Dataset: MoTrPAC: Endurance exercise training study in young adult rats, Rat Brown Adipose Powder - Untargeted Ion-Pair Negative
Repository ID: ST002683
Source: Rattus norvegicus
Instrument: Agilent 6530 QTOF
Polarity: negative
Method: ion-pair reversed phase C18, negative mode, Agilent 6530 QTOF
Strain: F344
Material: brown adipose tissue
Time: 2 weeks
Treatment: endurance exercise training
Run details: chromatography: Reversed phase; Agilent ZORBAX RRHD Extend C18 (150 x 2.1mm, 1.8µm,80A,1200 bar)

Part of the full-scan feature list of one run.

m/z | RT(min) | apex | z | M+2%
126.989 | 11.22 | 3.6e3 | - | -
241.010 | 11.22 | 3.3e3 | - | -
486.875 | 11.22 | 3.2e3 | - | -
62.989 | 11.24 | 4.7e3 | - | -
116.928 | 11.24 | 4.5e3 | - | -
823.124 | 11.24 | 4.3e3 | 1 | -
822.127 | 11.24 | 3.9e3 | - | -
945.132 | 11.24 | 3.3e3 | 1 | -
982.021 | 11.24 | 3.1e3 | - | -
112.986 | 11.24 | 2.8e3 | - | -
1146.069 | 11.26 | 8.8e3 | 1 | 22
1042.223 | 11.26 | 5.6e3 | 1 | 30
951.135 | 11.26 | 5.3e3 | 1 | 17
126.988 | 11.26 | 3.4e3 | - | -
1159.103 | 11.27 | 6.8e3 | 1 | 23
63.993 | 11.29 | 6.8e3 | - | -
125.983 | 11.29 | 2.6e3 | - | -
1072.678 | 11.31 | 1.2e4 | - | -
1137.121 | 11.31 | 1.1e4 | 1 | 26
1097.632 | 11.31 | 1.1e4 | 2 | -
561.541 | 11.31 | 6.6e3 | 1 | 14
226.995 | 11.31 | 4.4e3 | - | -
1108.624 | 11.31 | 3.9e3 | 2 | -
1171.780 | 11.31 | 2.5e3 | 2 | -
546.075 | 11.32 | 1.0e4 | 2 | -
1104.149 | 11.32 | 7.4e3 | 1 | -
1131.106 | 11.32 | 3.0e3 | - | -
563.044 | 11.32 | 2.9e3 | - | -
59.014 | 11.34 | 1.2e4 | - | -
940.623 | 11.37 | 8.9e3 | 2 | -
1014.152 | 11.37 | 8.4e3 | 1 | 23
951.614 | 11.37 | 2.4e3 | 2 | -
852.141 | 11.41 | 1.1e4 | 1 | -
1182.636 | 11.41 | 8.8e3 | 1 | -
382.550 | 11.41 | 8.1e3 | 2 | -
1171.644 | 11.41 | 7.5e3 | 2 | -
999.318 | 11.41 | 5.1e3 | 1 | -
867.046 | 11.41 | 3.9e3 | 1 | -
799.084 | 11.41 | 3.3e3 | 1 | -
965.997 | 11.41 | 2.8e3 | - | -
399.322 | 11.42 | 7.8e3 | 1 | -
1183.139 | 11.42 | 5.0e3 | 2 | -
402.297 | 11.42 | 5.0e3 | - | -
1193.628 | 11.42 | 4.9e3 | 2 | -
339.301 | 11.42 | 3.7e3 | - | -
889.028 | 11.42 | 3.0e3 | - | -
798.095 | 11.42 | 2.4e3 | - | -
1065.000 | 11.46 | 5.6e3 | 1 | -
1149.978 | 11.46 | 2.9e3 | - | -
549.169 | 11.49 | 3.1e3 | - | -
852.087 | 11.50 | 1.2e4 | - | -
915.077 | 11.50 | 1.2e4 | 1 | 12
937.058 | 11.50 | 1.1e4 | 1 | 14
1022.036 | 11.50 | 7.0e3 | 1 | 16
1107.015 | 11.50 | 4.7e3 | 1 | 17
226.995 | 11.50 | 3.7e3 | - | -
1041.330 | 11.50 | 3.1e3 | 1 | -
866.122 | 11.50 | 3.0e3 | 1 | -
1191.993 | 11.50 | 2.8e3 | 1 | 29
685.133 | 11.50 | 2.7e3 | 2 | -
432.181 | 11.52 | 4.5e3 | 1 | -
1055.348 | 11.54 | 6.4e3 | 1 | 19
366.265 | 11.55 | 1.2e4 | 1 | 6
369.239 | 11.55 | 3.1e3 | - | -
637.287 | 11.57 | 3.5e3 | 1 | -
866.158 | 11.59 | 7.1e3 | 1 | 16
818.013 | 11.59 | 7.0e3 | 2 | -
634.930 | 11.62 | 2.4e3 | - | -
1144.169 | 11.65 | 8.3e3 | 1 | 20
560.591 | 11.65 | 5.6e3 | 2 | -
1166.151 | 11.67 | 3.9e3 | 1 | 26
477.183 | 11.69 | 8.3e3 | - | -
357.312 | 11.69 | 3.5e3 | - | -
168.989 | 11.70 | 7.6e3 | - | -
784.149 | 11.75 | 7.9e3 | 1 | -
486.876 | 11.75 | 7.4e3 | - | -
953.137 | 11.75 | 2.7e3 | 1 | -
485.334 | 11.77 | 2.5e3 | 1 | -
339.302 | 11.79 | 1.1e4 | 1 | -
756.182 | 11.79 | 6.8e3 | 1 | -
201.023 | 11.80 | 8.2e3 | - | -
725.118 | 11.82 | 1.2e4 | 2 | -
822.133 | 11.84 | 5.6e3 | 1 | -
259.001 | 11.84 | 3.2e3 | - | -
1081.720 | 11.87 | 3.1e3 | - | -
401.899 | 11.89 | 7.2e3 | - | -
911.765 | 11.89 | 4.2e3 | - | -
826.786 | 11.90 | 5.1e3 | - | -
656.831 | 11.92 | 6.6e3 | - | -
244.986 | 11.92 | 5.1e3 | - | -
357.312 | 11.92 | 3.6e3 | 1 | -
996.742 | 11.92 | 3.3e3 | - | -
571.854 | 11.94 | 6.7e3 | - | -
741.810 | 11.95 | 5.5e3 | - | -
621.896 | 11.95 | 2.7e3 | - | -
276.992 | 11.97 | 2.5e3 | - | -
343.260 | 11.99 | 5.0e3 | 1 | -
143.991 | 11.99 | 4.0e3 | - | -
990.726 | 11.99 | 3.2e3 | - | -
180.990 | 11.99 | 3.0e3 | - | -
305.023 | 11.99 | 2.6e3 | - | -
509.190 | 11.99 | 2.5e3 | - | -
735.793 | 12.00 | 5.2e3 | - | -
390.001 | 12.00 | 2.5e3 | - | -
463.015 | 12.02 | 4.5e3 | - | -
381.010 | 12.04 | 7.7e3 | 1 | -
222.952 | 12.04 | 7.7e3 | - | -
301.981 | 12.04 | 6.2e3 | 1 | -
383.984 | 12.04 | 5.6e3 | - | -
377.967 | 12.04 | 4.2e3 | - | -
465.988 | 12.04 | 3.7e3 | 1 | -
456.998 | 12.04 | 3.6e3 | - | -
814.753 | 12.04 | 2.6e3 | - | -
468.963 | 12.04 | 2.5e3 | - | -
880.176 | 12.04 | 2.5e3 | 1 | -
299.006 | 12.05 | 8.4e3 | 1 | -
374.993 | 12.05 | 5.5e3 | 1 | -
565.838 | 12.05 | 5.3e3 | - | -
984.709 | 12.05 | 2.5e3 | - | -
219.978 | 12.07 | 1.3e4 | - | -
310.904 | 12.07 | 7.7e3 | - | -
650.815 | 12.07 | 4.8e3 | - | -
480.860 | 12.07 | 4.8e3 | - | -
459.970 | 12.07 | 3.1e3 | - | -
644.797 | 12.09 | 3.8e3 | - | -
559.820 | 12.09 | 3.2e3 | - | -
395.882 | 12.10 | 6.8e3 | - | -
432.272 | 12.12 | 6.7e3 | - | -
729.776 | 12.12 | 2.9e3 | - | -
937.092 | 12.15 | 3.1e3 | 1 | -
858.132 | 12.17 | 1.3e4 | 1 | 13
770.200 | 12.17 | 4.3e3 | - | -
965.090 | 12.17 | 2.9e3 | 1 | -
880.113 | 12.17 | 2.5e3 | 1 | -
889.061 | 12.19 | 4.1e3 | 1 | 20
943.109 | 12.19 | 3.2e3 | 1 | -
389.241 | 12.27 | 5.2e3 | 1 | -
848.149 | 12.29 | 5.4e3 | 1 | -
430.330 | 12.30 | 5.0e3 | 1 | -
427.355 | 12.30 | 2.6e3 | - | -
386.230 | 12.32 | 3.5e3 | - | -
905.748 | 12.34 | 3.5e3 | - | -
820.770 | 12.35 | 3.6e3 | - | -
276.993 | 12.35 | 2.6e3 | - | -
1075.704 | 12.35 | 2.5e3 | - | -
210.150 | 12.37 | 9.6e3 | 1 | -
408.056 | 12.39 | 3.7e3 | - | -
311.122 | 12.39 | 2.6e3 | - | -
343.260 | 12.39 | 2.5e3 | - | -
414.261 | 12.47 | 1.2e4 | 1 | -
872.147 | 12.47 | 7.0e3 | 1 | 13
1009.103 | 12.47 | 2.9e3 | 1 | -
903.076 | 12.47 | 2.6e3 | - | -
465.019 | 12.47 | 2.5e3 | - | -
924.126 | 12.49 | 3.6e3 | 1 | -
405.229 | 12.50 | 2.8e3 | - | -
431.028 | 12.50 | 2.7e3 | - | -
408.203 | 12.50 | 2.6e3 | - | -
230.989 | 12.54 | 2.5e3 | - | -
545.029 | 12.54 | 2.4e3 | - | -
391.004 | 12.57 | 3.5e3 | - | -
514.284 | 12.65 | 4.5e3 | - | -
597.247 | 12.65 | 2.7e3 | - | -
512.268 | 12.67 | 1.1e4 | 1 | -
454.051 | 12.67 | 3.9e3 | - | -
484.375 | 12.67 | 2.6e3 | - | -
274.112 | 12.69 | 3.0e3 | - | -
577.032 | 12.74 | 3.0e3 | - | -
567.020 | 12.74 | 2.6e3 | - | -
473.012 | 12.75 | 2.4e3 | - | -
495.021 | 12.77 | 2.7e3 | - | -
329.191 | 12.79 | 3.6e3 | - | -
501.032 | 12.82 | 3.1e3 | - | -
597.034 | 12.82 | 3.1e3 | - | -
423.010 | 12.84 | 3.5e3 | - | -
495.029 | 12.84 | 2.5e3 | 1 | 99
886.163 | 12.85 | 5.9e3 | 1 | -
513.030 | 12.85 | 3.5e3 | - | -
431.288 | 12.85 | 2.9e3 | - | -
425.338 | 12.85 | 2.5e3 | - | -
917.089 | 12.85 | 2.4e3 | - | -
387.019 | 12.87 | 2.7e3 | - | -
405.015 | 12.89 | 3.1e3 | - | -
497.030 | 12.89 | 2.7e3 | - | -
577.028 | 12.90 | 3.8e3 | - | -
605.036 | 12.90 | 2.9e3 | - | -
373.012 | 12.90 | 2.8e3 | - | -
447.022 | 12.90 | 2.5e3 | - | -
661.033 | 12.90 | 2.5e3 | - | -
481.023 | 12.92 | 4.0e3 | 1 | -
741.046 | 12.92 | 2.9e3 | - | -
870.259 | 12.92 | 2.7e3 | - | -
400.245 | 12.92 | 2.6e3 | - | -
401.338 | 12.94 | 3.3e3 | - | -
453.016 | 12.94 | 2.7e3 | - | -
509.027 | 12.94 | 2.7e3 | - | -
559.034 | 12.95 | 2.8e3 | - | -
403.012 | 12.95 | 2.5e3 | - | -
437.021 | 12.97 | 3.3e3 | - | -
454.048 | 12.97 | 2.4e3 | - | -
